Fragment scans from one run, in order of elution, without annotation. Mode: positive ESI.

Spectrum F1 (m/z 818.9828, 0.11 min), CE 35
S (over 33%): 441.981, 439.956, 786.693, 680.047, 736.567
M (8 to 33%): 440.993, 778.649, 443.966, 348.038, 777.747

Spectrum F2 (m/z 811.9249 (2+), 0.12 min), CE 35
S (over 33%): 736.745, 680.216, 737.502
M (8 to 33%): 788.528, 681.079, 722.985, 1165.552, 666.482, 802.185, 1222.611

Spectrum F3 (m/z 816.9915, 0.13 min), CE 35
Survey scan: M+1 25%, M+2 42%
S (over 33%): 439.978, 441.964
M (8 to 33%): 437.990, 441.014, 439.075, 345.992, 534.019, 343.870
W (up to 8%): 242.096, 348.118

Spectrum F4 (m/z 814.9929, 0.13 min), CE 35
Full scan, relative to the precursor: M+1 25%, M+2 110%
S (over 33%): 439.967, 437.993
M (8 to 33%): 439.095, 534.048, 344.021, 346.038, 532.012, 242.175
W (up to 8%): 619.194, 440.968

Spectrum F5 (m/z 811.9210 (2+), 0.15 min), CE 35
S (over 33%): 736.784, 680.551, 737.543
M (8 to 33%): 788.578, 1165.490, 666.228, 722.857, 802.240, 679.852, 794.045

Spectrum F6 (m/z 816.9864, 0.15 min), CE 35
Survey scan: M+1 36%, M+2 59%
S (over 33%): 439.999, 442.006
M (8 to 33%): 437.920, 440.941, 346.037, 534.009, 438.971, 344.082, 242.076
W (up to 8%): 457.665

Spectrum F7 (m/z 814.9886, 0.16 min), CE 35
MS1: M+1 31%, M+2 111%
S (over 33%): 439.984, 437.907
M (8 to 33%): 344.071, 533.950, 345.921, 438.975, 531.977, 242.042
W (up to 8%): 619.138, 457.466

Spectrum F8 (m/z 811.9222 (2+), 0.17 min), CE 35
S (over 33%): 736.831, 680.229
M (8 to 33%): 737.568, 1165.517, 788.343, 722.956, 681.071, 666.601, 793.630, 802.242

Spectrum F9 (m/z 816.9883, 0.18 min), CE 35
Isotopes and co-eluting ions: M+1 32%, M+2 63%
S (over 33%): 440.005, 441.932
M (8 to 33%): 438.003, 441.023, 346.055, 439.066, 534.004, 457.367
W (up to 8%): 536.035, 242.107

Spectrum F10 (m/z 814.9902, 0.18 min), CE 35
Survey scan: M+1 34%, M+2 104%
S (over 33%): 437.917, 440.087, 439.468
M (8 to 33%): 343.981, 346.073, 534.127, 531.989, 241.978, 455.469, 441.072

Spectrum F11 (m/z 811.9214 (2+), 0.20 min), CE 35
S (over 33%): 736.860, 680.336
M (8 to 33%): 737.576, 1165.544, 681.153, 788.370, 722.861, 666.204, 793.654, 789.091

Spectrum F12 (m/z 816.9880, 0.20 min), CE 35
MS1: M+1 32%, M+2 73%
S (over 33%): 440.025, 441.986, 437.930
M (8 to 33%): 441.127, 439.056, 346.003, 533.930, 343.900, 535.997
W (up to 8%): 348.047

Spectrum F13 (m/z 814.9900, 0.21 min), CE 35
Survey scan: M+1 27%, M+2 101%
S (over 33%): 439.974, 437.961
M (8 to 33%): 439.133, 343.952, 346.058, 533.948, 531.975, 242.129, 619.071
W (up to 8%): 441.052

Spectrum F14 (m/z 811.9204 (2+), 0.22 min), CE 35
S (over 33%): 736.946, 680.280
M (8 to 33%): 788.556, 1165.523, 681.053, 722.879, 666.605
W (up to 8%): 802.201, 1164.507, 1222.694

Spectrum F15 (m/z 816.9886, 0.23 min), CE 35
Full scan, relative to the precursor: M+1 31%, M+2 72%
S (over 33%): 439.932, 441.975
M (8 to 33%): 437.971, 440.979, 346.000, 439.084, 534.007, 348.096
W (up to 8%): 242.025, 535.937

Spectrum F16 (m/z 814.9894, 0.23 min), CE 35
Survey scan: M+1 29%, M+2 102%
S (over 33%): 439.952, 438.007
M (8 to 33%): 438.989, 343.916, 345.966, 533.944, 531.976
W (up to 8%): 241.965, 619.161, 440.950

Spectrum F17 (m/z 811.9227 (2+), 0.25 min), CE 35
S (over 33%): 736.772, 680.437, 737.531
M (8 to 33%): 1165.538, 788.337, 666.251, 723.034, 793.701, 802.329, 788.961

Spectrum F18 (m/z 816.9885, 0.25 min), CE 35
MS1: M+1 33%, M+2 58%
S (over 33%): 439.949, 441.972
M (8 to 33%): 437.892, 345.985, 441.007, 533.962, 438.939, 343.940, 457.516
W (up to 8%): 242.016

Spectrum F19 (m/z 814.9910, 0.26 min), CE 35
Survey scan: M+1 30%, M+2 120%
S (over 33%): 439.972, 437.948
M (8 to 33%): 439.100, 534.044, 343.999, 345.989, 531.953
W (up to 8%): 619.098, 242.061, 441.074

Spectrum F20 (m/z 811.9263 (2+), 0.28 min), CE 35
S (over 33%): 736.854, 680.248
M (8 to 33%): 737.581, 681.004, 1165.593, 722.998, 788.356, 666.283, 789.053, 793.479

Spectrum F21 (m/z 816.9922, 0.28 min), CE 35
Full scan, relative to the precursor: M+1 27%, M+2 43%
S (over 33%): 439.998, 441.977
M (8 to 33%): 437.951, 441.019, 345.950, 439.121, 534.010, 457.516
W (up to 8%): 242.102, 344.006

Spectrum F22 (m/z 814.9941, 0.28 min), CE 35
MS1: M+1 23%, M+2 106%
S (over 33%): 439.951, 437.927
M (8 to 33%): 439.146, 533.968, 343.945, 345.957, 532.034, 242.172
W (up to 8%): 619.165, 440.942

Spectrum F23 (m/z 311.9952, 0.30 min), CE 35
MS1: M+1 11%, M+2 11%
S (over 33%): 284.073, 246.006, 269.849, 248.013
M (8 to 33%): 203.977, 206.080, 247.005
W (up to 8%): 211.146, 210.129, 249.061

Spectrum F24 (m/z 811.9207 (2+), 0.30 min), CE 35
S (over 33%): 737.002
M (8 to 33%): 680.265, 788.618, 681.093, 1165.560, 723.112, 666.460, 738.092
W (up to 8%): 1066.539, 1164.617

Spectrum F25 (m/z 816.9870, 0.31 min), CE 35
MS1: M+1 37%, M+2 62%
S (over 33%): 439.984, 442.079
M (8 to 33%): 437.939, 441.010, 439.165, 345.995, 533.925
W (up to 8%): 344.018, 348.003, 241.995

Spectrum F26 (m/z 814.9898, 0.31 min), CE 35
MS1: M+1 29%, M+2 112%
S (over 33%): 439.936, 437.911
M (8 to 33%): 533.988, 343.913, 438.921, 346.015, 531.963, 242.111
W (up to 8%): 619.038, 617.094

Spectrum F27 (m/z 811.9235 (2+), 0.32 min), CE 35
S (over 33%): 736.781, 680.314, 737.516
M (8 to 33%): 788.596, 1165.545, 681.097, 666.235, 722.831, 802.155, 1066.516

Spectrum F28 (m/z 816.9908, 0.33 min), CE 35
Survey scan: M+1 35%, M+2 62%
S (over 33%): 439.998, 442.018
M (8 to 33%): 437.907, 441.041, 345.975, 439.051, 533.994, 457.516
W (up to 8%): 242.025, 536.040

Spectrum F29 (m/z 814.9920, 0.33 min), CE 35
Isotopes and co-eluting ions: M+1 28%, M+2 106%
S (over 33%): 439.983, 437.978
M (8 to 33%): 438.981, 533.887, 345.965, 344.003, 531.948, 242.090
W (up to 8%): 619.093, 457.291

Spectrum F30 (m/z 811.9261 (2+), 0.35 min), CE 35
S (over 33%): 736.780, 737.538, 680.257
M (8 to 33%): 788.548, 1165.559, 723.064, 681.050, 793.933, 666.430, 802.574

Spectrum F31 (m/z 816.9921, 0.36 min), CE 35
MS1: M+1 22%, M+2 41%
S (over 33%): 439.967, 441.982
M (8 to 33%): 438.008, 441.017, 345.983, 534.073, 438.990, 619.111, 242.138, 344.008

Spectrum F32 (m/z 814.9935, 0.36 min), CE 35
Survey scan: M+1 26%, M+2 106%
S (over 33%): 439.993, 438.017
M (8 to 33%): 439.032, 343.930, 345.995, 534.044, 531.970, 441.034, 242.054, 619.188

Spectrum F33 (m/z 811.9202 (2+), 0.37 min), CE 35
S (over 33%): 736.976, 680.323
M (8 to 33%): 788.591, 1165.568, 681.142, 666.311, 722.857, 793.691
W (up to 8%): 1164.635, 802.188

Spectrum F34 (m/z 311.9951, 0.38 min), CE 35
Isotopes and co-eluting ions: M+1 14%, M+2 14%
S (over 33%): 283.975, 246.051, 269.895
M (8 to 33%): 248.012, 203.998, 205.951, 247.020
W (up to 8%): 176.897, 211.175, 210.063

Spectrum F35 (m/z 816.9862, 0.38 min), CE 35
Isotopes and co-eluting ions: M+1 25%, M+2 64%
S (over 33%): 439.964, 441.965
M (8 to 33%): 437.971, 440.997, 439.185, 345.974, 533.941, 348.054
W (up to 8%): 344.012, 242.092

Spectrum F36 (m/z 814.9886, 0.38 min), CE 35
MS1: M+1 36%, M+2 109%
S (over 33%): 439.994, 437.896
M (8 to 33%): 439.076, 533.921, 346.063, 343.960, 242.100, 531.988
W (up to 8%): 619.078, 457.656

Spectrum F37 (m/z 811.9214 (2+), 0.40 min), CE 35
S (over 33%): 736.781, 737.520, 680.259
M (8 to 33%): 788.549, 681.001, 723.012, 1165.555, 802.259, 793.707, 1164.686

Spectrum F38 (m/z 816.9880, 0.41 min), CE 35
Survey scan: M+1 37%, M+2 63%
S (over 33%): 439.972, 442.004, 437.974
M (8 to 33%): 441.040, 346.043, 439.086, 534.012, 344.065, 242.043, 535.987

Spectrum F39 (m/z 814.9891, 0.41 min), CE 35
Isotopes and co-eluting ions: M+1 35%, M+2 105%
S (over 33%): 439.915, 437.913
M (8 to 33%): 533.954, 346.103, 438.937, 343.971, 531.925, 242.020
W (up to 8%): 619.072, 617.206

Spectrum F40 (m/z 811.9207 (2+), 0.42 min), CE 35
S (over 33%): 736.806, 680.272, 737.517
M (8 to 33%): 788.582, 1165.545, 680.910, 722.818, 666.519, 793.595
W (up to 8%): 1222.561

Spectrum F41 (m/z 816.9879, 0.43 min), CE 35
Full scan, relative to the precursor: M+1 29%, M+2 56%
S (over 33%): 439.997, 441.973
M (8 to 33%): 438.034, 441.025, 346.019, 534.015, 439.116, 344.045, 348.029
W (up to 8%): 242.165

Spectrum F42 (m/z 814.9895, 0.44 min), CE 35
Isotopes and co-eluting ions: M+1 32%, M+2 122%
S (over 33%): 440.014, 438.000
M (8 to 33%): 345.974, 344.009, 439.014, 531.970, 534.003
W (up to 8%): 619.138, 242.209, 441.056

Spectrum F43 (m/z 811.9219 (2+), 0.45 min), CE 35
S (over 33%): 736.756, 680.408, 737.481
M (8 to 33%): 788.619, 1165.539, 666.238, 722.806, 802.158, 1164.488, 1066.566

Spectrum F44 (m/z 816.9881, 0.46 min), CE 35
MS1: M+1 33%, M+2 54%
S (over 33%): 439.991, 441.954, 437.994
M (8 to 33%): 440.978, 439.062, 346.080, 535.914, 343.923
W (up to 8%): 534.038, 242.000

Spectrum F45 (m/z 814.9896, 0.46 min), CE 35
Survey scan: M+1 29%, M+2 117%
S (over 33%): 439.955, 437.938
M (8 to 33%): 438.936, 346.032, 533.969, 344.005, 531.971, 242.142
W (up to 8%): 441.054, 455.399

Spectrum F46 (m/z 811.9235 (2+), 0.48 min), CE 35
S (over 33%): 736.767, 680.235, 737.517
M (8 to 33%): 788.539, 1165.566, 681.026, 666.261, 722.855, 802.152
W (up to 8%): 1222.625

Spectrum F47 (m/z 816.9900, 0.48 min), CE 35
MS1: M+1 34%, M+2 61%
S (over 33%): 439.984, 441.997
M (8 to 33%): 437.984, 440.994, 533.980, 438.993, 346.056, 457.421
W (up to 8%): 343.983, 347.990

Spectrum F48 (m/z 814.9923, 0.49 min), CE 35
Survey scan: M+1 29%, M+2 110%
S (over 33%): 439.958, 438.000
M (8 to 33%): 346.009, 438.982, 534.013, 343.978, 531.911, 242.148, 619.160
W (up to 8%): 440.974

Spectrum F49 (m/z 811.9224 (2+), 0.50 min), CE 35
S (over 33%): 736.837, 680.614
M (8 to 33%): 737.567, 788.528, 679.991, 1165.595, 666.284, 722.838, 1164.738, 794.095

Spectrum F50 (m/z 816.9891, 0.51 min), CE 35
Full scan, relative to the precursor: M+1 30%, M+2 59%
S (over 33%): 440.024, 441.985
M (8 to 33%): 438.023, 441.127, 439.061, 533.997, 346.005, 242.225
W (up to 8%): 348.026, 536.005

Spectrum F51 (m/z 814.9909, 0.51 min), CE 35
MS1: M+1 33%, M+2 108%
S (over 33%): 439.951, 437.951
M (8 to 33%): 344.074, 438.948, 346.037, 533.973, 532.013, 441.051, 242.146, 619.151

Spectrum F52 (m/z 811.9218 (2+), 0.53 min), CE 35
S (over 33%): 736.785, 680.415, 737.422
M (8 to 33%): 788.438, 1165.508, 666.231, 802.235, 722.793, 793.710, 789.065

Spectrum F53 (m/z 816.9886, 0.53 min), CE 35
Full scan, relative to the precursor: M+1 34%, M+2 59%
S (over 33%): 439.988, 441.965
M (8 to 33%): 437.978, 441.034, 345.939, 439.059, 533.989, 344.083
W (up to 8%): 619.075, 242.112

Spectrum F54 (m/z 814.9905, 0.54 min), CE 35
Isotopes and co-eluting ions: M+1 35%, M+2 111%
S (over 33%): 439.990, 437.968
M (8 to 33%): 438.993, 344.000, 345.894, 534.034, 532.024, 242.112
W (up to 8%): 619.154, 441.099

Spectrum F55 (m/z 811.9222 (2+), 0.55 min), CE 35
S (over 33%): 736.948, 680.272
M (8 to 33%): 681.072, 1165.545, 788.345, 666.557, 722.990
W (up to 8%): 789.018, 737.884, 1164.560

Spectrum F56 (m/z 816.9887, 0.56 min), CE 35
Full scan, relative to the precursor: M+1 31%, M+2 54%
S (over 33%): 439.991, 441.970
M (8 to 33%): 440.983, 437.917, 346.014, 439.135, 534.032, 344.021
W (up to 8%): 242.085, 348.075

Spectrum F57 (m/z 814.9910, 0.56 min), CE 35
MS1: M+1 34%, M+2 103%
S (over 33%): 439.978, 437.976
M (8 to 33%): 439.059, 343.968, 345.984, 531.866, 534.074, 242.093
W (up to 8%): 619.227, 441.029

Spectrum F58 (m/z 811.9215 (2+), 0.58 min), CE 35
S (over 33%): 736.997, 680.273
M (8 to 33%): 788.575, 681.022, 1165.565, 722.869, 666.609
W (up to 8%): 793.699, 1164.665, 802.128

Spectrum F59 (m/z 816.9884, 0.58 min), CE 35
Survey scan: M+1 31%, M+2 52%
S (over 33%): 440.019, 441.990
M (8 to 33%): 437.957, 441.083, 533.974, 346.075, 438.991
W (up to 8%): 344.085, 242.139, 347.979

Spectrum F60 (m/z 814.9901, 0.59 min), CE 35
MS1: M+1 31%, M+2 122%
S (over 33%): 439.956, 437.970
M (8 to 33%): 438.987, 346.017, 343.965, 533.950, 531.949, 242.167
W (up to 8%): 619.069, 617.108

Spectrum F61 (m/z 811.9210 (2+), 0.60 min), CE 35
S (over 33%): 736.944, 680.419
M (8 to 33%): 788.527, 1165.523, 722.822, 666.214
W (up to 8%): 738.028, 1066.523, 1164.512, 794.126

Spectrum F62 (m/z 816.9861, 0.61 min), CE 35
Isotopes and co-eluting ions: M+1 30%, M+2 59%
S (over 33%): 439.971, 441.942
M (8 to 33%): 437.984, 440.993, 533.905, 345.911, 439.002, 457.500
W (up to 8%): 343.984, 348.115

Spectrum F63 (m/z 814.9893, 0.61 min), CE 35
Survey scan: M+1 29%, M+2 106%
S (over 33%): 439.968, 437.946
M (8 to 33%): 343.953, 439.010, 345.997, 534.014, 531.913, 242.053
W (up to 8%): 441.032, 619.143

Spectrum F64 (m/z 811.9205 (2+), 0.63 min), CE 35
S (over 33%): 736.862, 680.268
M (8 to 33%): 737.464, 788.366, 681.029, 1165.564, 723.073, 666.304, 789.180, 793.645

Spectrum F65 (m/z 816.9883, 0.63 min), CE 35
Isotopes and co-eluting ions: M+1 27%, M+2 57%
S (over 33%): 439.980, 441.945
M (8 to 33%): 438.036, 441.032, 534.022, 346.084, 439.090
W (up to 8%): 344.059, 242.123, 348.015

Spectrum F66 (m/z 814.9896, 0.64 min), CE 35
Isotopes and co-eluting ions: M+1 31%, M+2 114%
S (over 33%): 439.911, 437.987
M (8 to 33%): 438.942, 343.965, 534.067, 346.009, 532.017, 242.028
W (up to 8%): 440.923, 619.139

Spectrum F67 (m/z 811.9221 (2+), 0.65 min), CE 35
S (over 33%): 736.986, 680.272
M (8 to 33%): 788.571, 1165.508, 681.079, 738.039, 666.486, 793.745, 722.742, 802.224

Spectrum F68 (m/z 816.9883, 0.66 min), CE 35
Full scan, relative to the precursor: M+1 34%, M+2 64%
S (over 33%): 439.982, 441.958
M (8 to 33%): 437.950, 440.964, 346.010, 439.134, 533.987, 457.549, 344.048
W (up to 8%): 619.151

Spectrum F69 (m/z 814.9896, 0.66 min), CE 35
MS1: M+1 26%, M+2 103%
S (over 33%): 439.965, 437.940
M (8 to 33%): 343.914, 534.069, 439.020, 346.031, 531.945
W (up to 8%): 242.061, 441.061, 617.061

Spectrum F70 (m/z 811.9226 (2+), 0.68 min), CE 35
S (over 33%): 736.835, 680.279
M (8 to 33%): 737.576, 788.596, 681.038, 1165.610, 722.841, 666.525, 794.038
W (up to 8%): 1222.528

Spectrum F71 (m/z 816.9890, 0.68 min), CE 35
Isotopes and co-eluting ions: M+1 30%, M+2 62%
S (over 33%): 439.990, 442.043
M (8 to 33%): 437.963, 440.978, 439.045, 345.982, 533.995, 535.949, 242.169
W (up to 8%): 344.018

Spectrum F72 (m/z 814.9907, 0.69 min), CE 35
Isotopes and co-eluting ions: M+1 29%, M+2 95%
S (over 33%): 439.971, 437.982
M (8 to 33%): 343.945, 534.013, 438.996, 346.035, 531.887, 242.088
W (up to 8%): 619.169, 440.998

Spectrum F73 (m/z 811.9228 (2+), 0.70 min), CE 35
S (over 33%): 736.801, 680.323, 737.510
M (8 to 33%): 1165.589, 666.462, 723.003, 681.096, 789.020, 788.289, 1164.641

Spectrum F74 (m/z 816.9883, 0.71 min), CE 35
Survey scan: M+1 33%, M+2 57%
S (over 33%): 439.989, 441.997
M (8 to 33%): 437.958, 440.981, 346.025, 439.166, 533.916, 241.987, 348.050, 457.252

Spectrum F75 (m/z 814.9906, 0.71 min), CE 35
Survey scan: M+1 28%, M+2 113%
S (over 33%): 440.002, 437.950
M (8 to 33%): 439.056, 534.017, 343.972, 345.935, 242.159, 532.033, 441.039
W (up to 8%): 457.486

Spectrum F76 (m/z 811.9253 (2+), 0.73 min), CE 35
S (over 33%): 736.966, 680.498
M (8 to 33%): 788.404, 1165.602, 722.810, 666.258, 738.133, 802.201, 1164.673
W (up to 8%): 681.418

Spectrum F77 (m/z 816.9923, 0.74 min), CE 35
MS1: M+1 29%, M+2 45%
S (over 33%): 439.990, 442.037
M (8 to 33%): 437.967, 441.017, 346.027, 533.955, 439.014, 242.101
W (up to 8%): 343.944, 536.067

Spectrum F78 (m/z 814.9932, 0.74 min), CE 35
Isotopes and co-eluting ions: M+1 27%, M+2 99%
S (over 33%): 439.986, 437.982
M (8 to 33%): 343.940, 438.983, 346.038, 534.031, 531.979, 242.066
W (up to 8%): 441.054, 619.074

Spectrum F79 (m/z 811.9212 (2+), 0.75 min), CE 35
S (over 33%): 736.952, 680.299
M (8 to 33%): 788.546, 1165.562, 681.124, 666.260, 722.833
W (up to 8%): 737.962, 802.234, 794.084

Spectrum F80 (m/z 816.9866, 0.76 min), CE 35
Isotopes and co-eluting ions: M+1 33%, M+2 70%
S (over 33%): 439.968, 441.940
M (8 to 33%): 437.988, 440.952, 439.098, 345.912, 534.046
W (up to 8%): 343.926, 347.920, 536.090

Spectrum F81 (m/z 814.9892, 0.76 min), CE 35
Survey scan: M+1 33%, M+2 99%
S (over 33%): 439.969, 437.944
M (8 to 33%): 439.062, 344.063, 534.056, 346.064, 532.014, 241.970
W (up to 8%): 457.495, 441.009

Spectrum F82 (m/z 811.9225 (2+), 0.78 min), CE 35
S (over 33%): 737.139, 680.306
M (8 to 33%): 736.450, 1165.547, 681.102, 788.373, 666.289, 789.229, 722.882, 793.687

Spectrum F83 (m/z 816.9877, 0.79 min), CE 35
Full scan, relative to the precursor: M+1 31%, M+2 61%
S (over 33%): 440.024, 442.025
M (8 to 33%): 437.955, 441.111, 345.924, 439.254, 534.005
W (up to 8%): 535.958, 344.067, 242.153

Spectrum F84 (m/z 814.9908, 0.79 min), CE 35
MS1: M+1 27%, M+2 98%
S (over 33%): 439.925, 437.974
M (8 to 33%): 439.126, 343.955, 534.013, 345.979, 531.957, 242.094
W (up to 8%): 457.504, 441.038

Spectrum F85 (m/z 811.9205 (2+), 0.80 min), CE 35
S (over 33%): 736.787, 680.275, 737.543
M (8 to 33%): 788.651, 1165.570, 681.034, 666.224, 722.861, 793.756, 1066.520

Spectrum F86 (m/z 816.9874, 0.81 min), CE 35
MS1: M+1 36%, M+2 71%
S (over 33%): 439.985, 442.034
M (8 to 33%): 437.989, 345.849, 440.922, 533.981, 439.089, 343.987
W (up to 8%): 348.093, 536.029

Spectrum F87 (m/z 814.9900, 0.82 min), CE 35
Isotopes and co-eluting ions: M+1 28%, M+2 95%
S (over 33%): 439.962, 437.934
M (8 to 33%): 439.116, 533.956, 345.998, 343.993, 531.950, 242.057, 619.131
W (up to 8%): 457.523

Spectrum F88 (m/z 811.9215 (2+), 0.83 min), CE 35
S (over 33%): 736.866, 680.210, 737.549
M (8 to 33%): 680.939, 788.453, 1165.605, 722.845, 666.627, 793.706, 789.306

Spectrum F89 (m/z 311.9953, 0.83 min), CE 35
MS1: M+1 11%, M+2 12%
S (over 33%): 283.999, 246.030, 269.945
M (8 to 33%): 248.041, 203.948, 247.073, 283.112, 206.073
W (up to 8%): 211.100, 176.899

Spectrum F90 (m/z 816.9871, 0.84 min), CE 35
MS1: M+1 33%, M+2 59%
S (over 33%): 439.971, 441.939
M (8 to 33%): 437.980, 440.981, 346.043, 439.110, 533.965
W (up to 8%): 347.949, 457.653, 242.100

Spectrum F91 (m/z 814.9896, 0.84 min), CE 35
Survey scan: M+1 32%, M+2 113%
S (over 33%): 439.996, 437.990
M (8 to 33%): 439.081, 343.946, 346.090, 531.951, 534.088, 242.059
W (up to 8%): 619.197, 457.483

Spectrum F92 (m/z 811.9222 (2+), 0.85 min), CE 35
S (over 33%): 736.769, 680.207, 737.516
M (8 to 33%): 681.022, 1165.518, 788.347, 722.845, 666.254, 793.685, 789.085

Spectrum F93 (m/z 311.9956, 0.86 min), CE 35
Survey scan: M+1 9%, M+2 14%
S (over 33%): 284.102, 246.059, 269.867
M (8 to 33%): 248.069, 204.011, 247.085, 283.216, 206.033
W (up to 8%): 245.229, 211.048

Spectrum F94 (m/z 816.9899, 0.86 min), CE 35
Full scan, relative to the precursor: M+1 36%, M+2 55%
S (over 33%): 439.950, 441.948
M (8 to 33%): 437.930, 440.972, 533.989, 439.058, 345.987, 344.015
W (up to 8%): 536.010, 242.060

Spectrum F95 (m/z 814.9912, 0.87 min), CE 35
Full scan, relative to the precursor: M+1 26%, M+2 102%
S (over 33%): 440.005, 437.938
M (8 to 33%): 438.964, 344.025, 345.963, 533.949, 531.940
W (up to 8%): 242.010, 457.542, 619.095

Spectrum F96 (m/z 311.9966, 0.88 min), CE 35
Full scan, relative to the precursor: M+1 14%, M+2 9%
S (over 33%): 283.970, 269.855, 245.978
M (8 to 33%): 248.030, 204.032, 247.032, 205.964
W (up to 8%): 211.176, 249.111, 177.020

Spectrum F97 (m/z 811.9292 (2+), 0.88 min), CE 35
S (over 33%): 736.810, 680.291, 737.550
M (8 to 33%): 788.586, 1165.555, 681.110, 1222.626, 722.815, 802.183, 666.125

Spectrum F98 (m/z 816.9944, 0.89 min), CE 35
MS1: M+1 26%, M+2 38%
S (over 33%): 439.922, 441.953
M (8 to 33%): 437.947, 440.982, 345.990, 533.974, 438.914, 348.085
W (up to 8%): 242.003, 344.025

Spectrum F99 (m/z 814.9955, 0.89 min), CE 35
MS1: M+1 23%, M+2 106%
S (over 33%): 439.986, 437.922
M (8 to 33%): 439.084, 345.969, 533.945, 343.961, 531.934, 242.048, 441.084, 618.955

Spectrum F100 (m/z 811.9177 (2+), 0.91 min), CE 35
S (over 33%): 736.965
M (8 to 33%): 680.616, 788.546, 680.013, 1165.540, 666.220, 1164.602, 722.820
W (up to 8%): 738.068, 681.467

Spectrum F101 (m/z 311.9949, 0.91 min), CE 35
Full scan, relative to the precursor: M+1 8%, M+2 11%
S (over 33%): 283.938, 246.084, 270.006
M (8 to 33%): 248.077, 203.933, 282.860, 247.095, 206.067
W (up to 8%): 245.172, 210.032

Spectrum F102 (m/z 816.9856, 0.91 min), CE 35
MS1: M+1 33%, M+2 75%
S (over 33%): 439.981, 441.962
M (8 to 33%): 437.991, 441.004, 345.932, 533.961, 439.018, 535.997, 347.983
W (up to 8%): 343.892

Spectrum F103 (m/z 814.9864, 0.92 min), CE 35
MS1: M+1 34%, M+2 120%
S (over 33%): 440.012, 437.956
M (8 to 33%): 439.005, 345.977, 343.937, 534.025, 531.987, 242.037
W (up to 8%): 619.115, 455.383

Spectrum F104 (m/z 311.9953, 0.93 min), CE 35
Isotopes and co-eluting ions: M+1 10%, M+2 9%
S (over 33%): 284.029, 246.041, 269.925
M (8 to 33%): 248.043, 203.951, 247.104, 283.220, 206.010
W (up to 8%): 210.090, 269.262

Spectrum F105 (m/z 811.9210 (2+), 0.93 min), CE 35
S (over 33%): 736.775, 680.501, 737.512
M (8 to 33%): 788.581, 1165.592, 722.865, 679.876, 794.103, 666.265, 1164.776

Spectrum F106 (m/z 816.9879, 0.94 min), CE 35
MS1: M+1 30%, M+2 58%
S (over 33%): 439.874, 441.965
M (8 to 33%): 437.990, 440.994, 345.960, 533.967
W (up to 8%): 242.171, 457.739, 536.044, 344.006

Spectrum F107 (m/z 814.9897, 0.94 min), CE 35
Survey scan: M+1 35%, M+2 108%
S (over 33%): 440.009, 437.955
M (8 to 33%): 343.973, 439.064, 345.962, 533.979, 242.148, 531.927
W (up to 8%): 457.049, 619.116

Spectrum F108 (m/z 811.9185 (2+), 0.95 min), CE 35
S (over 33%): 736.946, 680.269
M (8 to 33%): 788.552, 1165.587, 681.035, 666.203, 722.839, 793.717, 737.925
W (up to 8%): 1164.636

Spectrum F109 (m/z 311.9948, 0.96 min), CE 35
S (over 33%): 284.094, 246.030, 269.917
M (8 to 33%): 248.060, 204.076, 205.875, 247.054
W (up to 8%): 176.910, 211.033, 283.008

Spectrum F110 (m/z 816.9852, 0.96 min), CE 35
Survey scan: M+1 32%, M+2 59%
S (over 33%): 439.977, 442.029, 437.937
M (8 to 33%): 440.952, 346.094, 439.154, 534.068, 343.996, 242.130
W (up to 8%): 348.095

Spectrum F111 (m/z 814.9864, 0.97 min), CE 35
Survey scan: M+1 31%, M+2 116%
S (over 33%): 439.951, 437.941
M (8 to 33%): 439.127, 345.985, 344.110, 534.042, 242.018, 531.995
W (up to 8%): 455.499, 441.042

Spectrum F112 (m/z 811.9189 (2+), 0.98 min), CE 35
S (over 33%): 736.786, 680.512, 737.520
M (8 to 33%): 1165.655, 788.364, 666.301, 722.886, 789.084, 679.833, 1164.728

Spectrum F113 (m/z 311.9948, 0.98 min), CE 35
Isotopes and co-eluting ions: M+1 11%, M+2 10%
S (over 33%): 284.012, 246.029, 269.944
M (8 to 33%): 248.089, 204.025, 283.303, 247.018, 206.050
W (up to 8%): 176.968, 210.040

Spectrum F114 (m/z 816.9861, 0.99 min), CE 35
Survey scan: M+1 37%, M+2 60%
S (over 33%): 440.030, 441.993
M (8 to 33%): 437.965, 439.231, 441.002, 345.978, 533.991, 348.029, 343.894, 457.458

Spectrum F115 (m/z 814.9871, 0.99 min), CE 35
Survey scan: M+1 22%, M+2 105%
S (over 33%): 439.977, 438.017
M (8 to 33%): 439.235, 344.035, 346.047, 533.902, 531.992, 242.079, 441.042, 619.144

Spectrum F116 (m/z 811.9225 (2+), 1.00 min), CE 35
S (over 33%): 736.837, 680.258
M (8 to 33%): 737.555, 788.558, 1165.538, 681.036, 723.010, 666.604, 793.699, 802.290

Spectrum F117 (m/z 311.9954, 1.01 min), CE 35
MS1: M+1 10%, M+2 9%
S (over 33%): 284.027, 246.018, 269.833
M (8 to 33%): 248.019, 203.984, 283.284, 246.999, 206.025
W (up to 8%): 177.003, 210.043

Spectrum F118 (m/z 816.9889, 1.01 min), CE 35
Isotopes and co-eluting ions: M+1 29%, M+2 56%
S (over 33%): 439.985, 441.996
M (8 to 33%): 437.959, 440.998, 439.138, 346.023, 533.902
W (up to 8%): 536.042, 343.977, 242.057

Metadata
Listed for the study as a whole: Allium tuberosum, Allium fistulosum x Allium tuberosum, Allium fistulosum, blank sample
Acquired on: LTQ-FT (Thermo Fisher Scientific)
Sample: cultivar: Nakamidori; tissue: leaf; organism: Allium fistulosum x Allium tuberosum
Data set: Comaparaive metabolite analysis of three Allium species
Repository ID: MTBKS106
